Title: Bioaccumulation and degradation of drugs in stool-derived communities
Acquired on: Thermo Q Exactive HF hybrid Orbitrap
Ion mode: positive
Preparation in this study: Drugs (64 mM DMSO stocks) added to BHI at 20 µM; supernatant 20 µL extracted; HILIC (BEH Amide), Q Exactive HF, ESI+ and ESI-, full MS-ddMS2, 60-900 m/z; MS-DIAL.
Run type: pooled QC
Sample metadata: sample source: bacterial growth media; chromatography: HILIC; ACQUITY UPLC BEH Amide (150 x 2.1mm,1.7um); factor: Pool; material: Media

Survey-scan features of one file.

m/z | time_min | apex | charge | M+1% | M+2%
332.911 | 0.43 | 9.7e5 | - | - | -
424.254 | 0.43 | 9.3e5 | - | - | -
201.103 | 0.43 | 9.2e5 | - | - | -
199.097 | 0.43 | 9.0e5 | - | - | -
166.123 | 0.43 | 9.0e5 | - | - | -
251.128 | 0.43 | 8.9e5 | - | - | -
230.118 | 0.43 | 8.8e5 | - | - | -
414.233 | 0.43 | 8.7e5 | - | - | -
408.259 | 0.43 | 7.7e5 | - | - | -
136.076 | 0.43 | 6.0e5 | - | - | -
386.080 | 0.44 | 2.4e6 | - | - | -
210.113 | 0.44 | 1.7e6 | - | - | -
231.113 | 0.44 | 1.4e6 | - | - | -
306.155 | 0.44 | 9.0e5 | - | - | -
88.076 | 0.44 | 7.6e5 | - | - | -
284.139 | 0.45 | 3.8e6 | - | - | -
370.052 | 0.45 | 1.7e6 | 1 | 13 | -
91.022 | 0.45 | 1.1e6 | - | - | -
107.053 | 0.45 | 1.1e6 | - | - | -
146.081 | 0.45 | 8.6e5 | - | - | -
267.171 | 0.45 | 5.1e5 | - | - | -
329.025 | 0.45 | 4.0e6 | 1 | 14 | -
133.076 | 0.45 | 1.5e6 | - | - | -
209.129 | 0.45 | 9.2e5 | - | - | -
186.113 | 0.45 | 7.4e5 | - | - | -
192.113 | 0.45 | 7.0e5 | - | - | -
160.076 | 0.45 | 6.2e5 | - | - | -
127.087 | 0.45 | 4.5e5 | - | - | -
680.480 | 0.45 | 3.9e5 | - | - | -
114.092 | 0.46 | 4.8e6 | - | - | -
122.097 | 0.46 | 4.1e6 | 1 | 8 | -
108.081 | 0.46 | 3.0e6 | - | - | -
188.093 | 0.46 | 2.5e6 | - | - | -
220.145 | 0.46 | 2.5e6 | - | - | -
124.076 | 0.46 | 1.7e6 | - | - | -
336.085 | 0.46 | 4.7e5 | - | - | -
136.022 | 0.46 | 4.5e5 | - | - | -
128.071 | 0.47 | 2.1e6 | - | - | -
385.926 | 0.47 | 1.6e6 | - | - | -
151.087 | 0.47 | 1.3e6 | - | - | -
140.107 | 0.47 | 1.1e6 | - | - | -
168.102 | 0.47 | 9.7e5 | - | - | -
379.107 | 0.47 | 8.5e5 | - | - | -
300.171 | 0.47 | 7.1e5 | - | - | -
358.176 | 0.47 | 4.7e5 | - | - | -
106.041 | 0.47 | 4.4e5 | - | - | -
248.113 | 0.47 | 4.4e5 | - | - | -
595.076 | 0.47 | 4.3e5 | - | - | -
410.171 | 0.47 | 3.7e5 | - | - | -
281.022 | 0.47 | 3.0e6 | - | - | -
379.238 | 0.47 | 1.8e6 | 1 | 30 | -
535.150 | 0.47 | 1.7e6 | 1 | 33 | -
61.040 | 0.47 | 1.6e6 | - | - | -
266.082 | 0.47 | 1.6e6 | - | - | -
233.103 | 0.47 | 1.5e6 | - | - | -
120.045 | 0.47 | 1.2e6 | - | - | -
201.991 | 0.47 | 9.1e5 | - | - | -
267.080 | 0.47 | 6.6e5 | - | - | -
427.062 | 0.47 | 5.5e5 | - | - | -
286.155 | 0.47 | 5.4e5 | - | - | -
158.154 | 0.47 | 4.9e5 | - | - | -
172.956 | 0.47 | 4.2e5 | - | - | -
371.946 | 0.47 | 3.5e5 | - | - | -
138.055 | 0.48 | 1.3e6 | - | - | -
103.956 | 0.48 | 8.1e5 | - | - | -
242.139 | 0.48 | 5.4e5 | - | - | -
201.123 | 0.48 | 4.8e5 | - | - | -
239.011 | 0.48 | 4.8e5 | - | - | -
218.154 | 0.48 | 3.7e5 | - | - | -
239.995 | 0.49 | 2.4e6 | - | - | -
255.077 | 0.49 | 2.0e6 | - | - | -
130.086 | 0.49 | 6.1e5 | - | - | -
384.347 | 0.49 | 5.3e5 | - | - | -
317.207 | 0.49 | 5.3e5 | - | - | -
105.954 | 0.49 | 4.3e5 | - | - | -
100.112 | 0.49 | 4.0e5 | - | - | -
318.155 | 0.49 | 3.9e5 | - | - | -
163.070 | 0.49 | 3.8e5 | - | - | -
338.342 | 0.49 | 3.7e5 | - | - | -
182.976 | 0.49 | 3.6e5 | - | - | -
276.123 | 0.49 | 3.6e5 | - | - | -
140.090 | 0.49 | 2.3e6 | - | - | -
354.239 | 0.49 | 1.0e6 | - | - | -
327.192 | 0.49 | 1.0e6 | - | - | -
315.192 | 0.49 | 9.9e5 | - | - | -
228.123 | 0.49 | 9.4e5 | - | - | -
171.149 | 0.49 | 9.1e5 | - | - | -
230.175 | 0.49 | 6.6e5 | - | - | -
232.118 | 0.49 | 5.1e5 | - | - | -
228.196 | 0.49 | 4.0e5 | - | - | -
301.176 | 0.50 | 1.4e6 | - | - | -
216.160 | 0.50 | 8.6e5 | - | - | -
164.136 | 0.50 | 6.0e5 | - | - | -
342.932 | 0.50 | 4.7e5 | - | - | -
184.116 | 0.50 | 3.7e5 | - | - | -
197.001 | 0.51 | 4.5e6 | - | - | -
185.081 | 0.51 | 1.7e6 | - | - | -
121.076 | 0.51 | 1.5e6 | - | - | -
155.974 | 0.51 | 1.5e6 | - | - | -
89.507 | 0.51 | 1.1e6 | - | - | -
